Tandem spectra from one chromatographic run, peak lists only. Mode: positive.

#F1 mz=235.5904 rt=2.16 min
moz: [85.0126, 86.0936, 98.9761, 119.0858, 126.0225, 127.0332, 128.0006, 135.1122, 155.0867, 159.1150, 170.0759, 171.0473, 175.0354, 177.0182, 183.0765, 185.0979, 187.0380, 189.0236, 196.0442, 197.0531, 198.1326, 199.0368, 199.0726, 203.0667, 211.0727, 213.0935, 214.0918, 215.0936, 219.1815, 224.0418, 224.0988, 226.0499, 228.0752, 230.0922, 231.0958, 234.0715]
rel_int: [17.9, 18.6, 30.8, 17.3, 51.9, 42.9, 17.9, 17.3, 57.7, 17.3, 23.1, 21.8, 52.6, 25.0, 46.1, 72.4, 36.5, 23.1, 19.9, 32.7, 19.2, 19.9, 28.2, 100.0, 68.0, 30.1, 24.4, 41.0, 30.8, 17.9, 70.5, 18.6, 33.3, 34.6, 20.5, 20.5]

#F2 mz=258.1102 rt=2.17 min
moz: [118.0612, 121.0275, 121.0636, 123.0759, 133.1028, 136.0709, 138.0855, 155.0363, 161.0602, 174.0523, 177.0574, 178.1272, 180.9135, 183.0503, 186.0693, 189.0527, 203.9859, 205.0487, 209.9823, 217.0485, 218.0596, 220.0705, 227.0755, 228.0907, 228.2833, 229.0445, 230.0531, 234.9347, 236.0803, 241.0218, 241.0869, 243.1019, 245.0613, 246.1085, 252.9462, 258.1104]
rel_int: [6.4, 55.4, 44.3, 6.4, 7.5, 6.4, 17.5, 7.2, 6.4, 11.9, 12.5, 8.0, 7.5, 6.9, 10.5, 25.2, 8.3, 13.6, 6.4, 18.0, 6.6, 10.5, 22.7, 9.7, 9.4, 18.8, 13.0, 6.9, 9.1, 7.8, 6.9, 6.4, 6.6, 13.6, 25.2, 100.0]

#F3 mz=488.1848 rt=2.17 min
moz: [97.0378, 121.0649, 133.0981, 145.1057, 145.1208, 152.0559, 177.0488, 177.1300, 183.0772, 201.0907, 203.0685, 207.0569, 207.1386, 218.0779, 229.0425, 230.0880, 239.0588, 241.0877, 243.0990, 272.0932, 273.0580, 323.0768, 329.1420, 355.1795, 359.0951, 367.1097, 368.1071, 369.1241, 394.0067, 424.1243, 444.1942, 445.1603, 445.1939, 446.1928, 484.8652, 486.1648]
rel_int: [11.7, 16.3, 11.1, 10.8, 12.3, 15.4, 14.2, 16.0, 20.2, 12.3, 13.5, 10.5, 14.8, 12.6, 10.8, 15.4, 11.1, 24.4, 18.1, 13.3, 19.6, 10.5, 10.8, 11.7, 18.4, 82.2, 13.9, 11.4, 11.1, 11.1, 100.0, 11.7, 16.6, 26.8, 10.8, 17.2]

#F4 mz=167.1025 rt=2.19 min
moz: [84.9590, 122.0370, 125.9861, 126.9850, 137.0949, 139.0376, 143.9964, 149.0670, 162.0025, 164.0342, 167.1029]
rel_int: [30.7, 8.4, 9.2, 4.2, 6.0, 5.0, 57.5, 6.8, 19.4, 8.1, 100.0]

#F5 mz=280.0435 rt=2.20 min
moz: [105.0394, 121.0238, 133.0479, 144.0875, 156.0623, 158.9976, 174.0201, 174.9918, 190.0485, 193.1133, 199.0938, 208.0585, 209.0578, 211.0316, 213.0470, 215.0327, 215.0979, 215.8928, 216.0319, 217.0154, 217.0865, 219.0188, 223.0879, 229.0581, 231.0880, 234.1114, 237.0246, 237.0611, 238.0854, 245.0803, 248.0603, 260.0775, 262.0360, 266.3141, 270.0710, 271.0648]
rel_int: [32.3, 39.7, 36.8, 33.8, 39.7, 39.7, 41.2, 52.9, 91.2, 36.8, 35.3, 66.2, 70.6, 44.1, 51.5, 35.3, 42.7, 38.2, 100.0, 38.2, 47.1, 42.7, 44.1, 38.2, 76.5, 36.8, 67.6, 36.8, 50.0, 64.7, 36.8, 36.8, 80.9, 36.8, 36.8, 33.8]

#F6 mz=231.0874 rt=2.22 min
moz: [110.9700, 125.0591, 127.0406, 131.0559, 134.0594, 150.9665, 156.0909, 158.0598, 160.0408, 161.0506, 162.0399, 172.9915, 173.0628, 175.0350, 176.0438, 179.1463, 182.0426, 184.0795, 185.0586, 186.0690, 187.0718, 188.0380, 194.0486, 200.0854, 207.2601, 215.0240, 215.0659, 218.0970, 226.0586, 229.0807, 231.0882]
rel_int: [24.3, 14.6, 29.1, 36.9, 12.6, 16.5, 12.6, 16.5, 27.2, 24.3, 29.1, 17.5, 15.5, 36.9, 40.8, 14.6, 22.3, 24.3, 21.4, 19.4, 28.2, 41.7, 17.5, 27.2, 27.2, 17.5, 31.1, 55.3, 13.6, 16.5, 100.0]

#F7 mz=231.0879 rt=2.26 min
moz: [91.0504, 111.9788, 116.0495, 122.0476, 128.0263, 131.0489, 132.9617, 134.9953, 136.0695, 140.0463, 143.0039, 147.0446, 150.0645, 151.0952, 157.0682, 158.0376, 163.0576, 175.0387, 176.0412, 177.0053, 177.0421, 184.0822, 185.0437, 186.0687, 188.0376, 197.0473, 201.0515, 202.0810, 203.1454, 207.0256, 216.0197, 219.0214, 223.0983, 229.0807, 231.0874]
rel_int: [25.4, 16.4, 46.3, 37.3, 89.6, 23.9, 49.3, 23.9, 34.3, 37.3, 32.8, 56.7, 46.3, 22.4, 53.8, 44.8, 67.2, 64.2, 64.2, 32.8, 25.4, 26.9, 38.8, 100.0, 56.7, 32.8, 40.3, 23.9, 26.9, 50.8, 31.4, 19.4, 37.3, 29.8, 65.7]

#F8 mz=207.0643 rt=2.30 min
moz: [84.9585, 91.0515, 118.0375, 119.0475, 120.0500, 121.0295, 125.9840, 145.0926, 147.0450, 150.0578, 161.0159, 174.0295, 174.9957, 175.0365, 176.0398, 179.0099, 179.0681, 184.9682, 189.0488, 205.0467, 207.0622]
rel_int: [21.8, 12.3, 9.5, 27.1, 12.8, 10.3, 22.2, 5.3, 4.9, 8.2, 8.2, 7.4, 11.5, 60.9, 7.8, 10.7, 14.8, 12.3, 9.5, 11.1, 100.0]

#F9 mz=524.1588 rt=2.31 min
moz: [105.0324, 118.0651, 127.0344, 240.1004, 241.1054, 402.1481, 403.1527]
rel_int: [31.2, 4.8, 3.0, 100.0, 11.4, 12.5, 5.8]

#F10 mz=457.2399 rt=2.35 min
moz: [143.0901, 147.0462, 148.1160, 150.0954, 150.1295, 159.0802, 177.0493, 178.1313, 187.0595, 201.0905, 207.0698, 219.0760, 219.1018, 221.0763, 241.1243, 247.0962, 249.1035, 250.1151, 251.1234, 251.1605, 267.1372, 275.0934, 277.1796, 293.0998, 294.1061, 325.1090, 334.0842, 346.0614, 380.8630, 437.5138, 438.1746, 448.6702, 454.1826, 454.7433, 455.2126, 457.2368]
rel_int: [3.5, 3.9, 3.4, 5.7, 3.3, 6.9, 6.3, 3.8, 3.2, 4.1, 3.6, 4.0, 15.0, 6.0, 4.2, 4.2, 3.7, 3.4, 5.8, 3.5, 3.5, 6.1, 4.5, 33.1, 11.5, 3.6, 4.3, 3.3, 4.9, 3.3, 3.4, 3.9, 5.1, 4.0, 3.4, 100.0]

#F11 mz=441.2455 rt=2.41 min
moz: [121.0633, 145.0477, 152.0990, 159.0617, 165.0501, 174.0805, 175.0352, 183.0811, 193.0853, 200.0424, 200.0633, 203.0514, 207.0649, 218.0816, 219.0841, 230.1068, 245.0697, 259.1311, 277.9407, 282.1551, 310.1577, 321.0950, 330.0999, 342.0713, 344.1101, 347.0872, 362.1197, 365.0601, 376.1451, 392.1067, 403.1248, 407.0982, 424.1775, 439.1327, 439.2291, 441.2444]
rel_int: [3.4, 2.1, 2.2, 2.6, 2.3, 1.9, 4.3, 1.8, 1.8, 3.4, 4.4, 8.8, 10.0, 9.5, 3.5, 1.9, 1.9, 2.0, 2.0, 2.1, 1.9, 3.9, 3.5, 1.8, 5.2, 2.0, 4.7, 2.1, 2.0, 2.0, 1.9, 2.2, 3.4, 5.2, 3.2, 100.0]

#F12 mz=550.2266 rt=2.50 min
moz: [95.9403, 105.0308, 133.0994, 152.1049, 161.0918, 175.0731, 177.0523, 187.0253, 205.0495, 207.0632, 223.1033, 224.1044, 225.0971, 226.1195, 227.0567, 229.0788, 242.0792, 242.1160, 243.1186, 245.0767, 269.1361, 272.1311, 308.0946, 339.2007, 385.1473, 399.1093, 404.1675, 405.1741, 424.1425, 433.1067, 488.8021, 513.1349, 547.1276, 547.2068, 547.2925, 550.2184]
rel_int: [4.7, 15.9, 6.1, 7.7, 5.1, 4.4, 4.2, 3.6, 4.4, 18.1, 4.4, 100.0, 8.6, 6.2, 4.4, 5.8, 17.9, 85.6, 13.1, 3.9, 4.2, 7.8, 4.3, 3.9, 4.2, 4.7, 19.6, 4.4, 4.4, 4.4, 3.8, 3.6, 3.8, 3.9, 4.4, 4.9]

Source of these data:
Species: Citrus sinensis
Instrument: maXis 4G
Preparation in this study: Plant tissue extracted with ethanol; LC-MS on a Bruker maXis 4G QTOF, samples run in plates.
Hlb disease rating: 2
Health: Unclassified
Strain: Parson Brown
Material: Leaf
Genotype: rootstock: Sour Orange
Project: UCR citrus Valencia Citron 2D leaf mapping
